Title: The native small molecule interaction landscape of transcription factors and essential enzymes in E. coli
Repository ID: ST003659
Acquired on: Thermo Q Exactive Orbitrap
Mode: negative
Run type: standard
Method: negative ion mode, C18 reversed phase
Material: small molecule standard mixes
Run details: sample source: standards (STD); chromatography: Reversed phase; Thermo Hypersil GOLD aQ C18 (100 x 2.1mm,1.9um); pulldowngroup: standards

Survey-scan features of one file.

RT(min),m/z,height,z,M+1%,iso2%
4.40,255.196,1.6e6,1,17,-
4.40,239.067,3.5e5,1,11,-
4.40,389.178,1.5e5,1,25,-
4.42,341.233,3.1e5,1,20,-
4.42,208.097,2.5e5,1,10,-
4.42,241.180,1.8e5,1,15,-
4.45,435.238,1.0e5,-,-,-
4.45,157.069,8.9e4,-,-,-
4.45,189.091,8.5e4,-,-,-
4.45,423.056,8.1e4,-,-,-
4.45,485.025,6.8e4,-,-,-
4.47,355.068,4.0e5,1,13,-
4.47,417.039,3.6e5,1,14,-
4.47,279.049,1.6e5,-,-,-
4.47,157.174,1.1e5,-,-,-
4.47,401.061,9.4e4,-,-,-
4.47,272.106,8.9e4,-,-,-
4.47,291.074,8.0e4,-,-,-
4.48,243.160,1.7e5,1,16,-
4.48,257.212,1.3e5,-,-,-
4.48,321.210,8.3e4,-,-,-
4.50,519.226,4.8e5,1,22,-
4.50,457.256,2.8e5,-,-,-
4.50,587.214,1.6e5,-,-,-
4.50,313.078,1.2e5,-,-,-
4.50,503.249,9.9e4,1,47,-
4.50,297.046,9.0e4,-,-,-
4.52,331.152,1.1e5,-,-,-
4.52,751.372,1.1e5,1,49,-
4.53,277.144,1.7e8,1,17,2
4.53,335.102,1.7e6,1,19,30
4.53,377.069,1.1e6,1,20,-
4.53,639.247,1.0e6,1,37,7
4.53,475.089,8.3e5,1,24,4
4.53,213.606,6.8e5,-,-,-
4.53,397.073,4.1e5,-,-,-
4.53,229.144,3.8e5,-,-,-
4.53,537.059,3.2e5,-,-,-
4.53,383.168,2.5e5,-,-,-
4.53,413.118,2.4e5,1,17,-
4.53,203.143,2.0e5,-,-,-
4.53,362.121,2.0e5,-,-,-
4.53,406.071,1.7e5,-,-,-
4.53,459.111,1.4e5,1,32,-
4.53,403.016,1.2e5,-,-,-
4.53,382.171,1.2e5,-,-,-
4.53,211.589,1.2e5,-,-,-
4.53,287.070,1.2e5,-,-,-
4.53,769.204,1.1e5,-,-,-
4.53,411.094,1.1e5,-,-,-
4.53,939.380,1.1e5,-,-,-
4.53,439.982,9.9e4,-,-,-
4.53,697.206,8.9e4,-,-,-
4.53,232.046,8.0e4,-,-,-
4.53,527.030,7.0e4,-,-,-
4.55,345.131,4.6e6,1,18,2
4.55,407.101,3.8e6,1,21,3
4.55,577.277,2.7e6,1,35,8
4.55,233.154,1.8e6,1,18,-
4.55,871.393,7.1e5,1,50,19
4.55,339.253,5.5e5,1,20,-
4.55,396.042,4.7e5,1,29,36
4.55,259.086,4.1e5,1,14,-
4.55,629.218,3.4e5,1,43,32
4.55,707.235,2.9e5,1,50,-
4.55,877.410,2.6e5,1,36,-
4.55,243.196,2.4e5,1,15,-
4.55,205.159,2.3e5,1,13,-
4.55,623.270,1.9e5,1,49,52
4.55,231.138,1.8e5,1,15,-
4.55,855.415,1.4e5,1,69,-
4.55,638.217,1.2e5,-,-,-
4.55,437.985,1.2e5,-,-,-
4.55,425.074,1.0e5,-,-,-
4.55,431.077,9.3e4,-,-,-
4.55,375.074,7.0e4,-,-,-
4.57,391.124,7.7e5,1,32,41
4.57,269.212,4.3e5,1,18,-
4.57,645.264,2.0e5,1,41,-
4.57,465.060,1.9e5,1,22,27
4.57,399.069,1.5e5,-,-,-
4.57,313.238,1.5e5,-,-,-
4.57,327.253,1.4e5,-,-,-
4.57,543.076,1.4e5,1,41,-
4.57,635.235,1.3e5,1,32,30
4.57,243.108,1.3e5,-,-,-
4.57,329.232,1.2e5,1,30,-
4.57,327.217,1.1e5,-,-,-
4.57,405.014,1.1e5,-,-,-
4.57,521.081,1.0e5,-,-,-
4.57,418.168,9.5e4,-,-,-
4.57,249.057,8.9e4,-,-,-
4.57,383.093,8.8e4,-,-,-
4.57,423.074,8.3e4,-,-,-
4.57,174.950,8.3e4,-,-,-
4.57,441.105,8.2e4,-,-,-
4.57,381.095,6.8e4,-,-,-
4.58,425.102,2.7e5,1,26,-
4.58,311.222,2.1e5,-,-,-
4.58,262.038,1.8e5,-,-,-
4.58,217.034,1.4e5,-,-,-
4.58,355.248,1.1e5,-,-,-
4.58,387.044,6.7e4,-,-,-
4.60,219.027,2.1e5,-,-,-
4.63,325.238,3.3e5,1,19,-
4.65,271.228,1.4e5,1,18,-
4.67,267.196,8.4e4,-,-,-
4.70,257.175,3.9e5,1,12,-
4.70,354.896,1.2e5,-,-,-
4.70,276.919,8.9e4,-,-,-
4.72,501.134,3.2e5,1,41,-
4.72,250.063,9.4e4,2,36,-
4.74,473.282,1.8e5,1,33,13
4.75,171.138,6.4e6,1,11,-
4.75,301.097,9.3e5,1,12,-
4.75,239.126,2.2e5,-,-,-
4.75,369.084,1.6e5,-,-,-
4.75,285.119,1.2e5,-,-,-
4.75,291.068,1.1e5,-,-,-
4.75,431.054,1.0e5,-,-,-
4.79,356.223,4.7e5,1,29,-
4.79,252.160,2.1e5,-,-,-
4.81,285.207,1.1e5,-,-,-
4.83,512.962,1.1e5,-,-,-
4.83,532.968,7.9e4,-,-,-
4.84,278.915,1.1e5,-,-,-
4.86,304.914,6.7e5,1,6,-
4.88,382.239,2.4e5,1,37,-
4.88,278.176,9.5e4,-,-,-
4.88,313.181,6.9e4,-,-,-
4.90,269.212,5.2e5,1,18,-
4.92,355.285,1.0e5,1,23,-
4.92,347.169,7.5e4,-,-,-
4.93,383.280,2.4e5,1,22,-
4.93,353.212,1.2e5,-,-,-
4.93,165.040,8.4e4,-,-,-
4.93,224.938,6.8e4,-,-,-
4.95,297.243,1.4e6,1,19,2
4.95,250.145,3.0e5,1,14,-
4.95,381.113,1.2e5,1,28,-
4.97,439.118,1.2e5,1,26,19
4.97,299.223,9.1e4,-,-,-
4.97,294.885,8.6e4,-,-,-
4.97,422.884,7.6e4,-,-,-
4.97,376.878,7.6e4,-,-,-
4.99,271.228,2.9e5,1,17,-
4.99,447.167,8.2e4,-,-,-
5.02,299.259,1.5e5,1,20,-
5.04,199.170,4.9e5,-,-,-
5.06,353.270,1.2e5,1,24,-
5.08,185.154,7.2e5,1,12,-
5.08,371.280,9.4e4,1,27,-
5.08,315.113,8.8e4,-,-,-
5.08,517.129,7.1e4,1,35,-
5.13,339.233,8.1e4,-,-,-
5.15,311.259,3.2e5,1,21,-
5.15,288.936,1.4e5,-,-,-
5.15,283.228,1.4e5,1,18,-
5.17,367.285,2.5e5,1,23,-
5.17,593.161,2.2e5,1,39,9
5.21,313.275,1.1e5,1,22,-
5.26,164.926,2.4e5,-,-,-
5.26,285.243,6.9e4,-,-,-
5.35,295.228,1.3e5,1,22,-
5.35,381.301,6.8e4,-,-,-
5.37,329.128,3.2e5,1,13,-
5.37,319.099,6.7e4,-,-,-
5.39,199.170,3.5e6,1,13,-
5.39,267.158,2.0e5,1,12,-
5.39,223.028,1.9e5,-,-,-
5.39,160.976,1.0e5,-,-,-
5.39,325.275,9.5e4,1,24,-
5.39,397.116,8.6e4,-,-,-
5.39,239.059,8.2e4,-,-,-
5.42,419.244,5.9e5,1,26,-
5.42,298.247,1.5e5,-,-,-
5.42,444.866,7.1e4,-,-,-
5.42,487.231,7.0e4,-,-,-
5.44,245.191,8.6e4,-,-,-
5.46,299.259,6.0e5,1,21,-
5.46,425.327,1.6e5,1,28,-
5.48,337.275,7.3e4,-,-,-
5.53,339.290,1.2e6,1,23,3
5.57,341.306,1.1e5,1,25,-
5.58,225.186,1.1e5,-,-,-
5.58,395.316,1.0e5,1,26,-
5.58,341.270,9.4e4,-,-,-
5.62,413.327,1.2e5,1,27,-
5.64,166.923,8.5e4,-,-,-
5.64,440.889,8.2e4,-,-,-
5.64,372.901,7.3e4,-,-,-
5.69,213.185,1.2e6,1,14,-
5.69,281.173,8.5e4,-,-,-
5.69,343.144,6.7e4,-,-,-
5.71,299.201,5.6e5,1,21,-
5.71,409.332,2.1e5,1,26,-
5.73,241.217,8.6e5,1,17,-
5.73,353.306,3.1e5,1,24,-
5.73,355.322,1.0e5,1,23,-
5.80,681.297,7.9e4,-,-,-
